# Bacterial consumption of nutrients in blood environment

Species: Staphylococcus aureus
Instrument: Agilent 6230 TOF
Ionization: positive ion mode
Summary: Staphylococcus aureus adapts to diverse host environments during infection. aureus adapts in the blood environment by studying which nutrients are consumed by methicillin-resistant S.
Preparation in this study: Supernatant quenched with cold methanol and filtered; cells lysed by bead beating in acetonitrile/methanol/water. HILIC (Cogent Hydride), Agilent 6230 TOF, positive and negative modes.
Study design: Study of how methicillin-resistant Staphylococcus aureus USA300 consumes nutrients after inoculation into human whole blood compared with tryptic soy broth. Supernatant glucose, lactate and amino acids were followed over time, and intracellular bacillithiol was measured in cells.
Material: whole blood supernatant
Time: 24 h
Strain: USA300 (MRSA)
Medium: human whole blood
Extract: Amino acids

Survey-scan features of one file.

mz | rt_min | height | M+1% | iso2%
378.328 | 0.96 | 1.2e4 | - | -
285.100 | 0.96 | 9.8e3 | - | -
609.477 | 0.98 | 3.6e4 | - | -
518.388 | 0.98 | 3.5e4 | - | -
608.482 | 0.98 | 3.1e4 | - | -
570.467 | 0.98 | 3.1e4 | - | -
554.443 | 0.98 | 3.1e4 | - | -
261.206 | 0.98 | 3.0e4 | - | -
587.447 | 0.98 | 2.9e4 | - | -
512.421 | 0.98 | 2.7e4 | - | -
113.132 | 0.98 | 2.6e4 | - | -
586.497 | 0.98 | 2.5e4 | - | -
476.341 | 0.98 | 2.4e4 | - | -
628.510 | 0.98 | 2.1e4 | - | -
359.317 | 0.98 | 2.0e4 | - | -
221.157 | 0.98 | 1.7e4 | - | -
526.423 | 0.99 | 2.8e4 | - | -
456.367 | 0.99 | 2.6e4 | - | -
516.395 | 0.99 | 2.3e4 | - | -
500.392 | 0.99 | 2.3e4 | - | -
605.454 | 1.01 | 3.3e4 | 57 | -
556.447 | 1.01 | 3.1e4 | - | -
354.171 | 1.01 | 3.0e4 | - | -
342.318 | 1.01 | 2.7e4 | - | -
311.110 | 1.01 | 2.5e4 | - | -
71.085 | 1.01 | 2.0e4 | - | -
292.078 | 1.01 | 1.9e4 | - | -
347.263 | 1.01 | 1.9e4 | - | -
427.353 | 1.01 | 1.4e4 | - | -
284.279 | 1.03 | 3.0e4 | - | -
259.201 | 1.03 | 2.5e4 | - | -
322.270 | 1.03 | 2.1e4 | - | -
286.246 | 1.03 | 2.1e4 | - | -
298.256 | 1.03 | 2.1e4 | - | -
649.462 | 1.03 | 2.1e4 | - | -
223.202 | 1.03 | 1.7e4 | - | -
218.163 | 1.03 | 1.6e4 | - | -
622.492 | 1.03 | 1.5e4 | - | -
604.462 | 1.03 | 1.4e4 | - | -
322.191 | 1.03 | 1.4e4 | - | -
